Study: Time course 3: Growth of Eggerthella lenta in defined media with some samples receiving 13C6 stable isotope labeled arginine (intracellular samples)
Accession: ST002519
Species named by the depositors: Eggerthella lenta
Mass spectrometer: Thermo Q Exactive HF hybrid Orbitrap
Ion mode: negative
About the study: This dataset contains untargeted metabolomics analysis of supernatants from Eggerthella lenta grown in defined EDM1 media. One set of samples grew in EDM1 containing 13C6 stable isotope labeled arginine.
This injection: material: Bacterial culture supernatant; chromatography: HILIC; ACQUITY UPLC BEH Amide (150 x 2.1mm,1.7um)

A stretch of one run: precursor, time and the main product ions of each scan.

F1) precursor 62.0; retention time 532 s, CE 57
strong (>30%): 62.0

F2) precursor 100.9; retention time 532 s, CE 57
strong (>30%): 99.9
weak (<5%): 99.9 100.9 100.9 100.9 100.9

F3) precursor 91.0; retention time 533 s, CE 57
strong (>30%): 65.0 91.0

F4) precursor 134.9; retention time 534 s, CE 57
strong (>30%): 134.9 134.9
medium (5-30%): 99.9
weak (<5%): 50.9 63.3 69.5 73.1 100.7 114.7 119.5

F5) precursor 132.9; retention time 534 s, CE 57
strong (>30%): 132.9
weak (<5%): 55.5 59.9 64.5 68.7 115.9 127.7 127.9 132.9 133.1

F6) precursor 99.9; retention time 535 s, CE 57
strong (>30%): 99.9
weak (<5%): 72.9 87.7 99.9

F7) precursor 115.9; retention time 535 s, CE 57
strong (>30%): 99.9
medium (5-30%): 72.0 73.0 98.0 115.9 116.0 116.1
weak (<5%): 88.0 89.0 116.0

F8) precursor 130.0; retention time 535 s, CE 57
strong (>30%): 62.0 99.9 130.1
medium (5-30%): 70.1 86.1 88.0 115.9 116.9 118.4 125.0

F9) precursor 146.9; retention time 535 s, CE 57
strong (>30%): 62.0
weak (<5%): 102.9 123.9

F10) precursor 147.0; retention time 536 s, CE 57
strong (>30%): 62.0

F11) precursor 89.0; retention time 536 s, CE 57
strong (>30%): 89.0
medium (5-30%): 69.9

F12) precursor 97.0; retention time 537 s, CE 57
strong (>30%): 79.0
medium (5-30%): 97.0 97.0
weak (<5%): 80.0 97.0

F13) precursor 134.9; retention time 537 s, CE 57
strong (>30%): 134.9 134.9
medium (5-30%): 99.9
weak (<5%): 63.1 71.0 84.0 134.9

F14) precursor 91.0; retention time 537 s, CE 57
strong (>30%): 58.2 60.4 63.2 68.7 72.2 91.0

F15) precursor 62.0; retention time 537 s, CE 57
strong (>30%): 62.0

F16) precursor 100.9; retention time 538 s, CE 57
strong (>30%): 99.9
weak (<5%): 99.9 100.9 100.9 100.9 100.9

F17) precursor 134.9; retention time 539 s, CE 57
strong (>30%): 134.9 134.9
medium (5-30%): 99.9
weak (<5%): 81.7 84.0 84.0 97.1 134.8

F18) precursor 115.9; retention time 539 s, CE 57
strong (>30%): 99.9
medium (5-30%): 72.0 73.0 98.0 115.9 116.0 116.1
weak (<5%): 75.8 99.0 116.0

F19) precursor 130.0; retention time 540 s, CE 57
strong (>30%): 62.0 99.9 130.1
medium (5-30%): 86.1 88.0 90.2 112.0 115.9 116.9 130.1

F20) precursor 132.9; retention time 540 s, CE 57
strong (>30%): 132.9
medium (5-30%): 132.9
weak (<5%): 50.7 53.0 57.4 63.9 66.0 113.1 118.3 133.1

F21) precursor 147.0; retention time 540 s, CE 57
strong (>30%): 62.0
weak (<5%): 102.9 123.9

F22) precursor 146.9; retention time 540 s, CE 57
strong (>30%): 62.0
weak (<5%): 102.9 123.9

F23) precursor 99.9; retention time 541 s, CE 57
strong (>30%): 99.9
weak (<5%): 52.7 59.3 93.6 99.9

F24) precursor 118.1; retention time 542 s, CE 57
strong (>30%): 100.9 117.9
medium (5-30%): 72.0 74.0 74.0 99.9 101.9
weak (<5%): 51.3 82.3 84.5

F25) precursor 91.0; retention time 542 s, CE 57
strong (>30%): 66.7 88.7

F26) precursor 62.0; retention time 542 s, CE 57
strong (>30%): 62.0

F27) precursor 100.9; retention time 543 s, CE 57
strong (>30%): 99.9
medium (5-30%): 100.9
weak (<5%): 99.9 100.9 100.9 100.9

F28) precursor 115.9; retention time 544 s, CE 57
strong (>30%): 99.9
medium (5-30%): 72.0 73.0 98.0 115.9 116.0 116.1
weak (<5%): 88.0 89.0 116.0

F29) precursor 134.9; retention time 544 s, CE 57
strong (>30%): 134.9 134.9
medium (5-30%): 99.9
weak (<5%): 74.5 87.0 96.1 118.4

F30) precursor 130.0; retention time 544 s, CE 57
strong (>30%): 62.0 99.9 130.1
medium (5-30%): 63.4 86.1 88.0 97.0 115.9 116.9 130.1

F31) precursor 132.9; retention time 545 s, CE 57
strong (>30%): 132.9
medium (5-30%): 132.9
weak (<5%): 57.7 67.6 75.5 79.8 115.9 128.8

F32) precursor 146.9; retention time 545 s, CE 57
strong (>30%): 62.0
weak (<5%): 123.9

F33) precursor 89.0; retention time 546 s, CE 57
strong (>30%): 89.0
medium (5-30%): 60.7 65.6 66.2 74.0 75.8 78.8 79.5

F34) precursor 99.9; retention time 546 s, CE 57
strong (>30%): 99.9
weak (<5%): 74.9 80.5 87.3 99.9

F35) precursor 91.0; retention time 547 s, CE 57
strong (>30%): 50.6 52.5 55.4 65.5 70.6 80.0

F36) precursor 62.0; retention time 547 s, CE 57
strong (>30%): 62.0

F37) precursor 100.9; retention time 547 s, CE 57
strong (>30%): 99.9
medium (5-30%): 100.9
weak (<5%): 99.9 99.9 100.9 100.9 100.9

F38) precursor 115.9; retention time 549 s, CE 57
strong (>30%): 99.9
medium (5-30%): 72.0 73.0 98.0 115.9 116.0 116.1
weak (<5%): 51.7 99.0 116.0

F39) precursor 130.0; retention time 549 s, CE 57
strong (>30%): 62.0 99.9 130.1
medium (5-30%): 62.6 81.2 86.1 88.0 104.9 115.9 116.9

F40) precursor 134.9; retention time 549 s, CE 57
strong (>30%): 134.9 134.9
medium (5-30%): 99.9
weak (<5%): 53.9 72.5 96.9 104.9

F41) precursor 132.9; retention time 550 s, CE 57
strong (>30%): 132.9
medium (5-30%): 132.9
weak (<5%): 115.9 118.4 132.8 133.1

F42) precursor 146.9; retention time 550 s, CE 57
strong (>30%): 62.0
weak (<5%): 123.9

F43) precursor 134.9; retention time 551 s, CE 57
strong (>30%): 134.9 134.9
medium (5-30%): 99.9
weak (<5%): 63.7 67.3 86.3

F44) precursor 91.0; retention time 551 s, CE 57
strong (>30%): 54.0 68.3 88.6

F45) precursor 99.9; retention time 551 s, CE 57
strong (>30%): 99.9
weak (<5%): 62.5 74.1

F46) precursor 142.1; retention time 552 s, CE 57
strong (>30%): 63.3 113.9 142.1

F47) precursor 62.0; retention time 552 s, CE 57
strong (>30%): 62.0

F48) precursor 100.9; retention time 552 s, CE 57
strong (>30%): 100.9
medium (5-30%): 71.0 100.9 100.9 100.9

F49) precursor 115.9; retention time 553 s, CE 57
strong (>30%): 99.9
medium (5-30%): 72.0 73.0 98.0 115.9 116.0 116.1
weak (<5%): 88.0 89.0 116.0

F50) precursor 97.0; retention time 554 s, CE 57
strong (>30%): 79.0
medium (5-30%): 97.0 97.0

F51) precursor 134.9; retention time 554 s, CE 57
strong (>30%): 134.9 134.9
medium (5-30%): 99.9
weak (<5%): 50.4 68.3 84.5 101.4 106.7

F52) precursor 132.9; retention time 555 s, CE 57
strong (>30%): 132.9
weak (<5%): 54.5 56.4 96.7 115.9 123.5 127.4 128.2 132.9 133.0

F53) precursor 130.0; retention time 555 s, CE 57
strong (>30%): 62.0 99.9 130.1
medium (5-30%): 86.1 88.0 109.1 112.0 115.9 116.9 130.1

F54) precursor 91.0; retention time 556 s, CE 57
strong (>30%): 50.1 54.4 58.8 78.9

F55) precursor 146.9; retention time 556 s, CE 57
strong (>30%): 62.0
weak (<5%): 123.9

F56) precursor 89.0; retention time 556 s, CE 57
strong (>30%): 89.0
medium (5-30%): 80.0 82.5

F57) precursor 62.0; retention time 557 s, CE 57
strong (>30%): 62.0

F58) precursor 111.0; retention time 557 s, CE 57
strong (>30%): 111.0
medium (5-30%): 99.2

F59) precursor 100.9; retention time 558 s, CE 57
strong (>30%): 99.9
medium (5-30%): 100.9
weak (<5%): 99.9 100.9 100.9 100.9 101.0

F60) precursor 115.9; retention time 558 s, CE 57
strong (>30%): 99.9
medium (5-30%): 72.0 73.0 98.0 115.9 116.0 116.1
weak (<5%): 89.0 99.0 116.0

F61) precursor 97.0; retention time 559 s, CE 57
strong (>30%): 79.0
medium (5-30%): 97.0 97.0

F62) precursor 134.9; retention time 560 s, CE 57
strong (>30%): 134.9 134.9
medium (5-30%): 99.9
weak (<5%): 63.6 78.9 93.2 104.9 128.7 130.2 134.9

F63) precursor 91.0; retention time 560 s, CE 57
strong (>30%): 82.1 91.0

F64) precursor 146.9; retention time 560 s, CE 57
strong (>30%): 62.0
weak (<5%): 102.9 123.9

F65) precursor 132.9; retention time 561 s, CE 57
strong (>30%): 132.9
medium (5-30%): 132.9
weak (<5%): 50.9 51.4 52.2 54.1 79.3 82.3 96.4 96.5

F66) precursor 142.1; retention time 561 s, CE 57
strong (>30%): 53.2 58.7 65.0 79.6 111.6 113.9 115.9 118.4 142.0 142.1

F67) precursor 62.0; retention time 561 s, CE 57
strong (>30%): 62.0

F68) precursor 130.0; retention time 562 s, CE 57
strong (>30%): 62.0 99.9 130.1
medium (5-30%): 56.1 86.1 88.0 104.2 115.9 118.4 130.1

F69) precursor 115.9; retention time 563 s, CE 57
strong (>30%): 99.9
medium (5-30%): 72.0 73.0 98.0 115.9 116.0 116.1
weak (<5%): 88.0 99.0 116.0

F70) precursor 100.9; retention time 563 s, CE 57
strong (>30%): 99.9
medium (5-30%): 100.9
weak (<5%): 100.9 100.9 100.9

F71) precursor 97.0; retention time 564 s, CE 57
strong (>30%): 79.0
medium (5-30%): 97.0 97.0

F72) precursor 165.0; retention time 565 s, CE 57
strong (>30%): 79.0 97.0
weak (<5%): 62.4 119.9 165.1

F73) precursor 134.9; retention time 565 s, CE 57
strong (>30%): 134.9 134.9
medium (5-30%): 99.9
weak (<5%): 52.5

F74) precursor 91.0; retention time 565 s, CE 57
strong (>30%): 51.7 55.2 82.1

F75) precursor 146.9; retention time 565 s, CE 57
strong (>30%): 62.0
weak (<5%): 102.9 123.9

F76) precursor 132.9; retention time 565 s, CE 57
strong (>30%): 132.9
medium (5-30%): 132.9 133.1
weak (<5%): 53.4 56.9 115.9

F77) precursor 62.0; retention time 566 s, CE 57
strong (>30%): 62.0

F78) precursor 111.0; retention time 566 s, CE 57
strong (>30%): 111.0
medium (5-30%): 70.3 73.8 92.9 105.1

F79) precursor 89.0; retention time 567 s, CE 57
strong (>30%): 89.0
medium (5-30%): 59.9 70.5 73.6 75.1 86.5

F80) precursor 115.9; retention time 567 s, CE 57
strong (>30%): 99.9
medium (5-30%): 72.0 73.0 98.0 115.9 116.0 116.1
weak (<5%): 99.0 111.0 116.0

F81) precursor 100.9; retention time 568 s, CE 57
strong (>30%): 100.9
medium (5-30%): 62.0 100.9 100.9 100.9

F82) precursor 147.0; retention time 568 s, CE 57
strong (>30%): 62.0
weak (<5%): 102.9

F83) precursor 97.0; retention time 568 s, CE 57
strong (>30%): 79.0
medium (5-30%): 97.0 97.0

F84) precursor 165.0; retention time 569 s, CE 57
strong (>30%): 79.0 97.0
weak (<5%): 63.1 147.0

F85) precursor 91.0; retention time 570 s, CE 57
strong (>30%): 53.6 60.4 66.3 88.8

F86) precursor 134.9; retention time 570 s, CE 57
strong (>30%): 134.9 134.9
medium (5-30%): 99.9
weak (<5%): 53.9 72.6 80.2 96.6 104.9 128.7

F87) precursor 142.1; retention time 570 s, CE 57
strong (>30%): 94.6 125.9 142.1

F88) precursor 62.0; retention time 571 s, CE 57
strong (>30%): 62.0

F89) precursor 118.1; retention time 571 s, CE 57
strong (>30%): 100.9 117.9
medium (5-30%): 72.0 74.0 74.0 101.9 118.0
weak (<5%): 59.9 99.9 111.9

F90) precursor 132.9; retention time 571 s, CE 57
strong (>30%): 132.9
medium (5-30%): 132.9
weak (<5%): 53.1 56.9 78.0 115.9

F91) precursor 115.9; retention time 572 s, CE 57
strong (>30%): 99.9
medium (5-30%): 72.0 73.0 98.0 99.0 115.9 116.0 116.0 116.1
weak (<5%): 79.8

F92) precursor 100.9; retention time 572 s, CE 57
strong (>30%): 100.9
medium (5-30%): 67.0 100.9 100.9 101.0

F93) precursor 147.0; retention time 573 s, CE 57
strong (>30%): 62.0
weak (<5%): 102.9 123.9

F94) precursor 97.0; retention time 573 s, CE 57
strong (>30%): 79.0
medium (5-30%): 97.0 97.0

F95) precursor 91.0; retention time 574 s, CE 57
strong (>30%): 56.7 61.8 65.3 67.2 86.1

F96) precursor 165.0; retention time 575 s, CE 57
strong (>30%): 79.0 97.0
medium (5-30%): 147.0
weak (<5%): 62.2 89.5 117.1 129.4 145.3

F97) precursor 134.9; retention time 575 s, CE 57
strong (>30%): 134.9 134.9
medium (5-30%): 99.9
weak (<5%): 54.5 67.1 73.6 75.7 104.4 112.3

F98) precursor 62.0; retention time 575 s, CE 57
strong (>30%): 62.0

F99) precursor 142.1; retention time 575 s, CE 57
strong (>30%): 74.3 74.3 83.6 97.6 142.1
medium (5-30%): 51.9 59.5 62.3

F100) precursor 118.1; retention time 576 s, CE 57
strong (>30%): 100.9 117.9
medium (5-30%): 72.0 74.0 74.0 101.9 118.0
weak (<5%): 118.0

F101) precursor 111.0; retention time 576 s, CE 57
strong (>30%): 111.0
medium (5-30%): 52.4 57.5 64.8 86.2 104.8

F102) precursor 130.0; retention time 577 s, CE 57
strong (>30%): 62.0 99.9 130.1
medium (5-30%): 62.2 83.4 83.5 86.1 115.9 116.9 130.1

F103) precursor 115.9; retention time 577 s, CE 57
strong (>30%): 99.9
medium (5-30%): 72.0 73.0 98.0 115.9 116.0 116.1
weak (<5%): 89.0 99.0 116.0

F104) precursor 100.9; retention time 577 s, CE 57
strong (>30%): 100.9
medium (5-30%): 86.9 92.0 100.9 100.9

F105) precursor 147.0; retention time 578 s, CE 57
strong (>30%): 62.0
weak (<5%): 90.9 102.9 123.9

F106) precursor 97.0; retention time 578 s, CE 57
strong (>30%): 79.0
medium (5-30%): 97.0 97.0

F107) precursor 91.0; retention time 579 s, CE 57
strong (>30%): 62.8 64.0 75.3 78.9 79.6 81.0

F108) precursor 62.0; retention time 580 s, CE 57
strong (>30%): 62.0

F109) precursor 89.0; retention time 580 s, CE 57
strong (>30%): 89.0
medium (5-30%): 71.0

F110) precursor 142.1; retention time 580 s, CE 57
strong (>30%): 59.0 60.5 72.1 75.4 93.2 142.1

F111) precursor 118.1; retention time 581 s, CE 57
strong (>30%): 100.9 117.9
medium (5-30%): 72.0 73.0 74.0 74.0 101.9 118.0
weak (<5%): 51.7 78.3

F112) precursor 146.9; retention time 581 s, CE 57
strong (>30%): 62.0
medium (5-30%): 90.9
weak (<5%): 87.9 89.9 102.9 123.9

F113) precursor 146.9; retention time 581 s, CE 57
strong (>30%): 62.0
medium (5-30%): 90.9
weak (<5%): 89.9 102.9 123.9

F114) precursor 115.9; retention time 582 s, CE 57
strong (>30%): 99.9
medium (5-30%): 72.0 73.0 98.0 115.9 116.0 116.1
weak (<5%): 70.0 89.0 116.0

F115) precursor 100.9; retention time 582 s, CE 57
strong (>30%): 99.9
weak (<5%): 99.9 100.9 100.9 100.9

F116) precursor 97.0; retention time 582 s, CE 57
strong (>30%): 79.0
medium (5-30%): 97.0 97.0
weak (<5%): 80.0

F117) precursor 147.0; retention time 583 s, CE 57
strong (>30%): 62.0
medium (5-30%): 90.9
weak (<5%): 87.9 89.9 102.9

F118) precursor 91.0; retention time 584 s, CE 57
strong (>30%): 70.3 71.7 86.8
